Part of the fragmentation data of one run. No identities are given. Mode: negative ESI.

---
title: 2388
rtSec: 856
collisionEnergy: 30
x: [59.015,88.041,100.937,102.055,110.073,128.035,129.039,130.944,146.045,154.062,171.140,198.187,199.171,200.175,238.204,240.235,241.234,284.222,285.221,292.130,310.201,314.197,328.212,329.216,330.216,336.225,350.191,360.230]
int: [46,73,43,417,49,748,35,63,111,70,43,147,602,82,34,156,35,188,45,35,98,141,1000,205,35,82,67,65]

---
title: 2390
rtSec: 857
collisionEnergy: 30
x: [59.015,88.041,91.023,100.932,102.055,110.071,128.035,130.946,146.045,154.063,171.137,198.187,199.172,200.173,205.158,240.236,249.149,284.223,292.133,310.196,313.233,314.196,328.217,329.218,336.227,350.195,360.232,392.972]
int: [109,142,141,207,530,126,927,224,135,91,108,217,1000,117,239,286,334,301,407,96,113,166,801,221,248,139,122,143]

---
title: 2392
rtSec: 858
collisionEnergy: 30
x: [59.015,91.023,100.935,102.057,110.068,112.988,128.036,130.945,146.045,154.065,171.135,198.191,199.170,201.111,205.162,225.190,240.238,249.075,249.150,284.229,292.128,293.128,310.225,328.215,329.218,336.227,354.228,361.202]
int: [186,485,410,573,132,139,1000,437,178,162,146,201,588,169,341,387,218,140,709,178,750,189,240,453,170,247,302,145]

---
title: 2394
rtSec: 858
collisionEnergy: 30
x: [59.014,87.046,91.022,100.934,102.055,112.985,128.034,129.043,130.944,146.043,171.142,199.171,205.163,225.186,226.187,233.154,249.150,292.131,292.231,310.243,311.232,313.233,328.214,336.222,342.241,354.227,355.229,376.209]
int: [83,104,212,288,490,71,1000,62,229,166,67,79,121,687,174,99,220,275,90,232,75,87,112,170,69,763,168,137]

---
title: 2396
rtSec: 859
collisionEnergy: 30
x: [59.014,87.044,88.040,91.023,100.935,102.055,128.034,129.037,130.944,146.045,199.170,225.185,226.191,233.151,249.147,292.135,292.235,310.240,311.238,328.210,336.216,337.215,340.207,354.230,355.234,356.227,376.208,731.448]
int: [45,43,43,68,94,444,870,45,163,155,43,884,120,50,65,100,54,234,60,63,131,46,70,1000,236,47,114,45]

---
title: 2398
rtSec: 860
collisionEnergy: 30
x: [59.015,88.040,100.079,100.935,102.055,112.984,128.035,129.038,130.944,146.045,213.191,224.200,225.186,226.193,292.229,296.233,310.238,311.243,336.214,337.223,340.213,342.229,354.227,355.236,356.241,362.234,376.212,753.436]
int: [56,37,59,54,420,35,779,61,94,112,26,28,670,127,31,28,257,49,98,27,82,45,1000,223,29,30,105,28]

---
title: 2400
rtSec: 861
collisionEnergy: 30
x: [59.017,88.042,100.078,100.936,102.056,128.036,129.038,130.946,146.045,154.062,213.192,224.209,225.186,226.187,269.212,292.226,310.241,311.245,336.216,337.222,340.209,342.240,354.229,355.231,356.235,362.240,376.214,377.213]
int: [56,70,35,119,368,795,59,169,132,43,52,39,770,130,39,33,243,49,139,33,108,59,1000,199,43,89,103,37]

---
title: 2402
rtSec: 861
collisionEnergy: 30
x: [59.018,88.038,100.933,102.056,110.074,128.036,129.039,130.948,131.940,146.044,154.062,213.186,224.204,225.185,226.189,269.210,292.230,310.243,311.237,315.253,336.210,337.216,340.215,354.228,355.228,362.247,376.216,377.210]
int: [68,117,230,603,93,1000,68,390,77,180,122,59,59,896,180,90,68,297,72,135,111,57,192,974,236,265,158,59]

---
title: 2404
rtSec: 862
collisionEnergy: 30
x: [59.015,88.037,100.934,102.056,110.071,112.983,128.035,130.945,131.946,146.049,154.061,225.186,226.190,269.204,296.232,297.243,310.243,311.228,315.252,316.259,336.226,337.233,340.211,354.229,355.231,362.244,363.245,376.215]
int: [265,159,663,459,292,133,893,751,106,203,432,1000,185,119,121,135,265,124,795,221,209,100,168,712,202,953,202,186]

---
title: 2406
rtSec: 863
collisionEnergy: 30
x: [59.014,96.959,100.935,102.056,102.949,110.071,112.983,128.035,130.942,131.941,146.044,154.061,199.171,225.187,251.196,265.147,271.230,297.244,315.256,316.265,323.216,336.226,354.228,357.208,362.245,363.244,380.251,402.232]
int: [263,260,658,327,115,289,231,664,795,106,135,577,106,488,240,356,173,163,858,149,106,173,391,115,1000,260,202,106]

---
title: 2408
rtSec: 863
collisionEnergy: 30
x: [59.016,96.959,100.934,102.057,110.069,112.985,128.036,130.944,146.046,154.060,199.172,225.193,227.204,251.200,265.148,266.148,267.153,268.257,269.209,297.239,315.250,316.254,336.239,354.230,356.243,362.243,363.246,380.239]
int: [139,582,547,242,139,152,455,640,95,153,76,236,215,194,1000,132,104,90,96,108,361,148,76,118,146,374,132,157]

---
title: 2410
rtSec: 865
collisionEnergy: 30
x: [88.042,96.962,100.936,102.055,128.034,129.038,130.943,146.047,226.216,227.201,228.205,265.145,268.264,294.241,297.240,298.240,312.252,313.253,338.233,342.228,343.231,356.243,357.248,358.247,378.227,456.167,713.487,735.480]
int: [36,31,48,264,604,52,52,89,106,575,100,115,142,39,32,41,198,49,89,136,35,1000,252,36,50,40,43,33]

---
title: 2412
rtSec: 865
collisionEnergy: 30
x: [88.040,100.935,102.056,115.005,128.035,129.038,130.943,146.047,183.140,226.217,227.203,228.208,265.149,268.265,294.244,297.244,298.240,299.241,312.256,313.256,338.234,342.228,343.234,356.243,357.248,378.224,456.169,699.476]
int: [180,56,298,70,709,43,52,89,40,304,837,125,55,137,40,75,147,35,230,47,108,713,154,1000,239,56,42,37]

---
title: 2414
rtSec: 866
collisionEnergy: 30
x: [88.040,100.933,102.055,115.003,116.929,128.035,129.036,130.945,146.044,183.138,226.218,227.203,228.206,253.216,268.266,279.231,294.244,297.245,298.240,299.248,312.254,338.234,342.227,343.233,356.243,357.246,378.225,382.256]
int: [322,112,292,162,49,717,62,96,92,252,532,955,145,61,132,57,48,333,282,59,220,99,1000,213,888,192,60,62]

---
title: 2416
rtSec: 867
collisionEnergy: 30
x: [88.040,100.934,102.055,115.002,128.036,129.035,130.944,146.047,183.140,226.215,227.203,228.206,253.216,254.223,268.261,279.229,297.242,298.242,309.174,312.250,338.258,342.228,343.236,356.245,357.242,382.260,383.265,593.276]
int: [392,304,420,172,903,90,181,111,568,575,897,139,461,109,104,112,782,419,153,172,244,1000,214,608,131,621,190,116]

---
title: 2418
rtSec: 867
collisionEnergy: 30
x: [88.040,100.935,102.057,115.001,128.035,130.945,146.043,183.139,226.218,227.205,250.148,253.217,254.223,279.236,297.244,298.246,309.174,311.173,338.271,342.228,343.243,356.245,357.253,364.251,382.260,383.262,569.270,593.270]
int: [210,408,418,92,1000,245,138,486,363,478,96,777,115,126,676,267,230,150,278,558,126,329,93,130,985,232,233,174]

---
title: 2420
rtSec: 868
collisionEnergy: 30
x: [88.040,100.933,102.057,128.036,130.944,152.996,183.140,199.168,226.220,227.204,253.219,254.221,297.243,298.243,309.178,311.172,338.271,342.225,353.200,356.242,364.245,368.243,382.259,383.264,404.236,569.273,570.273,593.276]
int: [241,575,455,1000,380,137,329,183,189,333,942,151,599,237,223,268,251,252,205,213,170,183,958,289,137,651,190,197]

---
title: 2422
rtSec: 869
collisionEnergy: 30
x: [88.040,100.933,102.056,128.034,130.946,146.046,183.142,199.170,200.176,205.158,227.199,253.215,279.233,280.233,297.244,311.169,338.269,353.198,364.275,368.243,382.256,383.263,408.276,409.284,430.257,569.274,570.277,593.265]
int: [91,522,357,919,390,116,100,1000,162,295,86,421,657,118,153,199,126,309,281,150,327,104,753,245,141,396,124,103]

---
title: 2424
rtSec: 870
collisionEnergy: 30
x: [100.933,102.055,128.035,129.039,130.944,146.047,199.169,200.171,205.159,253.221,279.232,280.239,311.168,353.197,356.250,364.285,365.294,382.256,390.267,397.226,408.275,409.280,410.286,430.255,508.202,569.279,595.288,817.554]
int: [113,224,542,40,63,86,456,53,141,40,549,124,36,70,34,182,55,49,90,59,1000,282,51,52,61,60,47,31]

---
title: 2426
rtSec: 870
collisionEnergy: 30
x: [100.933,102.055,128.034,129.038,130.946,146.046,152.994,199.171,200.175,205.161,279.233,280.239,364.284,365.292,390.267,391.269,397.223,408.276,409.282,410.282,430.260,441.255,508.200,509.211,569.275,595.288,596.292,817.559]
int: [77,185,494,36,58,65,31,270,32,93,559,118,197,47,91,30,52,1000,250,47,54,43,67,30,32,168,52,36]

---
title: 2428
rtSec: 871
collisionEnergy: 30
x: [99.927,100.933,102.056,128.035,129.037,130.944,146.044,152.995,199.170,205.158,279.232,280.238,293.178,325.184,364.284,365.287,390.264,397.227,408.273,409.278,410.284,430.254,441.252,485.283,508.200,509.200,595.286,596.290]
int: [41,139,218,565,48,92,92,71,262,88,666,127,55,113,191,47,128,59,1000,292,72,62,64,59,88,42,366,104]

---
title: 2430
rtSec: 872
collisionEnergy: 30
x: [99.925,100.933,102.055,128.035,130.944,146.047,152.996,199.168,205.160,255.233,279.234,280.239,293.182,297.243,325.187,340.286,364.286,366.269,384.273,385.282,390.259,408.277,409.278,430.260,508.197,529.305,595.286,596.292]
int: [64,353,294,771,359,126,144,220,74,275,626,131,186,94,274,80,180,67,316,71,101,1000,274,80,82,72,623,184]

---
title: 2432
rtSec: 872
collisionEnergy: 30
x: [100.933,102.056,128.036,130.946,146.047,152.995,199.171,225.182,255.233,256.238,279.234,280.245,293.182,296.297,297.242,325.186,340.286,341.292,364.290,366.268,384.277,385.279,386.280,406.265,408.275,409.279,595.293,596.292]
int: [350,364,751,413,118,75,112,95,636,91,270,63,127,125,110,205,251,65,63,117,1000,246,67,90,378,88,426,145]

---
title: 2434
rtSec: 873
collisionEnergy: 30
x: [99.927,100.932,102.056,128.035,130.944,131.941,146.044,199.172,225.186,253.216,255.231,256.235,279.228,281.247,293.178,296.297,297.243,325.180,340.285,366.278,384.273,385.282,406.259,408.269,410.290,411.269,595.291,596.300]
int: [78,279,302,776,419,67,110,59,113,72,628,127,125,135,73,126,149,136,192,113,1000,228,78,137,211,73,218,70]

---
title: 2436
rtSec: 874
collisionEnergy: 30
x: [100.933,102.056,128.035,129.038,130.943,146.044,225.192,253.219,255.233,256.238,279.233,281.249,282.251,296.296,297.249,339.204,340.288,366.296,367.302,384.276,385.287,392.282,410.291,411.292,432.276,510.218,595.287,597.304]
int: [193,270,771,57,193,97,61,137,257,62,77,447,99,56,74,55,110,203,57,438,132,89,1000,299,75,59,73,63]

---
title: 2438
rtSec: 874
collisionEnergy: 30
x: [99.925,100.933,102.055,128.035,129.038,130.945,146.045,152.991,223.026,253.218,255.232,281.248,282.251,297.243,337.205,339.201,366.301,367.303,384.273,392.278,410.290,411.293,412.301,432.273,510.213,571.293,597.304,598.311]
int: [43,169,243,614,47,159,81,50,47,105,126,626,116,48,60,87,227,57,160,88,1000,284,50,66,79,52,173,49]

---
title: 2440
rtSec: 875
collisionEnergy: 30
x: [100.934,102.057,128.034,130.944,146.046,152.997,223.027,253.219,255.235,279.236,281.248,282.254,297.240,305.216,322.313,337.202,339.201,366.301,367.302,384.276,392.280,410.291,411.293,432.272,510.226,571.291,597.301,598.307]
int: [248,194,583,203,55,94,50,139,109,47,562,134,58,58,58,61,112,234,51,83,103,1000,276,93,92,99,302,90]

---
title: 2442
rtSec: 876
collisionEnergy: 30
x: [99.929,100.934,102.056,128.034,130.944,146.045,152.995,253.219,255.230,279.236,281.250,282.257,305.221,339.198,366.298,367.303,381.230,384.272,392.283,410.290,411.291,432.271,450.261,478.288,483.276,571.290,597.305,598.305]
int: [100,446,157,655,500,90,189,443,147,156,644,130,90,150,216,86,103,83,95,1000,223,95,146,133,100,90,640,256]

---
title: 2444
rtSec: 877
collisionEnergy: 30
x: [99.925,100.933,102.056,128.033,130.944,131.947,152.994,253.218,254.221,255.229,279.234,280.236,281.245,282.250,283.271,319.234,339.201,366.302,381.230,410.290,435.251,450.263,478.289,485.282,504.314,571.291,597.305,598.308]
int: [167,742,132,437,760,132,333,669,191,316,679,178,561,198,173,173,207,144,173,499,131,206,197,178,200,138,1000,236]

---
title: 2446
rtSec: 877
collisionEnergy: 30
x: [59.014,100.933,128.036,130.946,152.998,227.201,241.219,253.218,254.223,255.233,277.216,279.233,280.234,281.251,282.251,319.231,381.239,410.293,425.264,450.266,469.287,476.277,478.289,485.281,486.287,504.312,597.306,598.311]
int: [101,695,170,790,339,835,115,522,103,168,93,1000,188,254,103,178,98,176,201,216,108,177,122,123,94,149,661,213]

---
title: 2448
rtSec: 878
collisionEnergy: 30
x: [59.014,100.933,128.034,130.944,131.943,152.995,199.169,227.201,228.206,241.213,253.218,255.231,277.214,279.234,280.237,281.247,283.268,299.217,319.235,410.280,412.308,450.263,476.281,478.282,485.273,504.304,597.302,598.312]
int: [48,356,69,385,39,84,40,1000,177,53,151,84,163,412,82,78,67,59,56,51,39,40,74,45,70,53,142,49]

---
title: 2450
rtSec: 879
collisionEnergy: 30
x: [100.933,101.934,102.053,112.985,128.036,130.944,131.944,152.994,227.201,228.204,241.218,253.218,255.230,277.216,278.220,279.233,280.240,281.248,283.265,284.264,368.310,412.300,413.305,473.289,476.273,477.284,504.306,505.308]
int: [272,36,37,37,162,342,56,39,1000,174,41,95,65,212,54,428,78,37,130,37,69,147,46,81,119,36,97,37]

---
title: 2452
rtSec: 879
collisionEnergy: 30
x: [59.014,99.925,100.935,101.933,102.055,128.036,130.944,131.946,227.200,228.210,253.218,254.221,255.230,277.219,278.221,279.233,280.234,281.245,283.269,284.275,307.231,368.313,412.310,413.304,473.289,476.280,477.275,504.307]
int: [99,86,540,75,82,187,609,95,1000,147,875,174,163,271,78,605,102,78,252,75,135,58,323,87,89,296,61,112]

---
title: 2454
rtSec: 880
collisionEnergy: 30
x: [59.015,99.927,100.933,102.054,112.986,128.032,130.943,131.946,193.087,199.171,227.202,228.200,241.221,253.216,254.224,255.231,277.218,279.232,280.235,283.264,307.226,308.229,412.305,413.302,476.275,477.275,504.315,695.309]
int: [56,34,326,39,36,92,379,34,44,32,231,32,75,1000,163,167,67,261,62,142,358,76,84,47,93,39,43,34]

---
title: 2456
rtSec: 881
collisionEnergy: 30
x: [59.014,99.926,100.934,101.934,112.987,128.034,130.944,227.202,241.220,242.213,253.217,254.220,255.235,256.234,279.237,280.242,281.247,283.269,299.250,307.229,308.235,403.255,412.302,452.282,476.276,480.313,599.322,625.336]
int: [42,53,310,40,35,56,355,128,141,46,1000,172,286,82,189,37,110,108,37,494,158,43,57,51,59,46,51,37]

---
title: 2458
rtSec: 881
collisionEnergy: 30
x: [59.011,100.934,101.935,112.985,128.040,130.944,131.946,196.037,227.200,241.219,253.215,254.222,255.232,256.234,279.232,280.237,281.248,282.246,283.262,307.227,308.230,452.280,453.279,478.290,480.308,599.336,625.348,871.458]
int: [29,225,22,19,22,193,24,37,32,115,321,66,481,87,1000,177,175,20,48,187,49,168,36,27,45,25,26,18]

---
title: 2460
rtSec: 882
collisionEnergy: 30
x: [99.929,100.933,101.934,130.945,196.037,241.216,253.216,255.233,256.236,279.231,279.526,280.236,281.246,282.253,283.264,307.231,403.260,452.277,453.283,478.291,480.304,581.445]
int: [10,96,13,65,22,45,44,247,46,1000,36,231,102,22,16,32,13,99,27,15,23,13]

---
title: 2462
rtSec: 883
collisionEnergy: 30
x: [99.926,100.933,101.932,130.944,131.948,163.113,196.036,241.215,253.217,255.232,256.239,279.231,279.528,280.236,281.247,282.250,283.264,307.227,339.244,403.259,452.277,453.284,478.293,479.295,480.306,581.451,582.456,871.500]
int: [22,98,14,76,11,22,21,21,18,202,36,1000,43,214,111,28,13,12,17,10,109,28,30,10,19,16,11,11]

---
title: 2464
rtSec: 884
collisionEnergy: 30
x: [99.926,100.933,101.934,130.945,131.947,163.113,193.089,196.033,241.220,253.214,255.231,256.237,267.240,279.232,279.539,280.238,281.247,282.252,283.263,307.223,339.232,347.213,452.278,453.284,478.294,479.295,480.306,506.328]
int: [31,146,21,144,21,34,16,27,23,17,248,47,18,1000,16,205,215,46,32,17,33,18,94,26,82,26,21,19]

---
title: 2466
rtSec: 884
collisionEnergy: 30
x: [59.013,99.927,100.934,101.934,130.945,131.945,163.114,193.088,196.039,255.233,256.236,257.235,267.233,279.233,280.236,281.248,282.253,283.264,307.229,339.231,340.234,452.275,478.293,479.298,480.317,506.328,923.498,924.530]
int: [23,34,254,37,222,24,40,25,43,1000,219,40,32,644,157,288,65,61,20,30,31,64,118,26,24,21,34,20]

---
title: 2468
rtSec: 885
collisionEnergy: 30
x: [99.926,100.934,101.934,130.943,131.947,255.232,255.515,256.239,257.240,279.235,280.238,281.251,283.260,478.297,533.464]
int: [18,101,11,58,11,1000,76,212,33,75,15,46,15,18,19]

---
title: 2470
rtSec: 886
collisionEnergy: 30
x: [99.927,100.933,101.934,130.944,255.232,255.512,256.239,257.240,279.232,281.249,282.253,283.262,403.264,533.451]
int: [17,84,11,51,1000,104,204,28,32,118,23,14,14,17]

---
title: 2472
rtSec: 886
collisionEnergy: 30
x: [99.925,100.934,101.933,130.945,131.944,255.231,255.514,256.237,257.244,279.232,281.248,281.547,282.251,283.264,403.267,533.453,559.472]
int: [23,125,17,80,10,1000,67,193,34,35,605,15,119,29,18,11,15]

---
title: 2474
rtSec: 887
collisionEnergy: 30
x: [59.013,98.940,99.926,100.933,101.935,130.944,131.944,193.091,255.232,255.513,256.236,257.237,269.251,270.256,279.231,281.247,281.548,282.252,283.055,283.264,284.270,349.243,403.262,559.467,585.491]
int: [11,13,28,170,22,125,14,15,678,15,118,23,55,12,41,1000,32,199,11,46,17,11,14,17,18]

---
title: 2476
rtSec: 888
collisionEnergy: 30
x: [59.014,99.926,100.934,101.931,128.952,130.945,131.944,193.086,255.232,256.237,257.241,269.246,270.252,279.233,281.248,281.551,282.252,283.263,284.260,403.252,459.320,871.478]
int: [21,36,221,26,11,198,27,21,512,90,17,122,23,60,1000,18,216,77,18,11,12,14]

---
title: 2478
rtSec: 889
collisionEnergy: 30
x: [59.010,98.939,99.926,100.933,101.934,130.944,131.944,193.082,199.167,253.220,255.232,256.236,269.248,270.251,279.233,280.235,281.248,282.251,283.261,284.264,307.257,337.228,349.234,403.266,459.318,871.503,897.506,898.473]
int: [43,30,95,438,46,380,47,29,29,24,644,154,384,70,148,33,1000,210,199,21,41,23,25,27,27,27,51,25]

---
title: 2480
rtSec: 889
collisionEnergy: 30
x: [59.017,99.927,100.934,101.934,102.931,112.987,130.945,131.944,193.086,199.172,200.862,253.216,255.235,256.233,269.249,270.252,279.231,280.234,281.248,282.255,283.265,284.271,295.258,307.247,459.328,897.487,898.503,923.517]
int: [88,155,868,86,49,62,848,82,78,62,54,70,1000,155,657,149,230,89,899,156,323,81,47,93,101,93,45,74]

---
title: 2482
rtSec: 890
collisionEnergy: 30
x: [59.015,96.968,98.945,99.925,100.934,101.935,112.983,128.949,130.944,131.943,132.940,193.086,199.167,253.215,255.230,256.235,269.247,270.261,279.234,281.248,282.251,283.261,284.267,307.254,459.318,897.491,923.508,924.489]
int: [94,63,51,174,817,128,52,72,1000,146,51,200,51,82,993,128,374,47,196,468,123,484,88,93,85,85,178,85]

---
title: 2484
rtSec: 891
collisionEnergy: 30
x: [59.012,96.969,98.942,99.926,100.934,101.936,102.934,112.985,130.943,131.946,193.088,194.091,200.858,253.216,255.232,256.236,269.250,279.232,281.247,282.246,283.265,284.266,285.276,295.265,403.257,459.328,923.507,924.520]
int: [33,20,20,56,355,56,24,30,420,62,121,20,27,24,362,63,56,98,155,32,1000,215,44,21,38,36,51,38]

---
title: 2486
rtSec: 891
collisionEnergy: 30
x: [99.927,100.933,101.933,130.944,193.087,255.234,281.246,283.262,283.559,284.267,285.276,403.262,459.321,589.516]
int: [20,103,14,83,13,48,16,1000,64,228,29,19,11,18]

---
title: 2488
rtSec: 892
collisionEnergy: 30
x: [99.927,100.933,101.932,130.943,255.230,283.265,284.269,284.660,285.023,285.263,403.267,459.327,460.333,589.516]
int: [19,83,10,48,23,1000,233,22,15,29,18,32,14,22]

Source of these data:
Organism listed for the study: Drosophila melanogaster
Mass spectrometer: Waters Xevo QTofMS
Run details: age: 7 days; genotype: wild-type; strain: w1118; sex: male; organism: Drosophila melanogaster
Dataset: Metabolomic analysis of lipt2 mutants in drosophila melanogaster
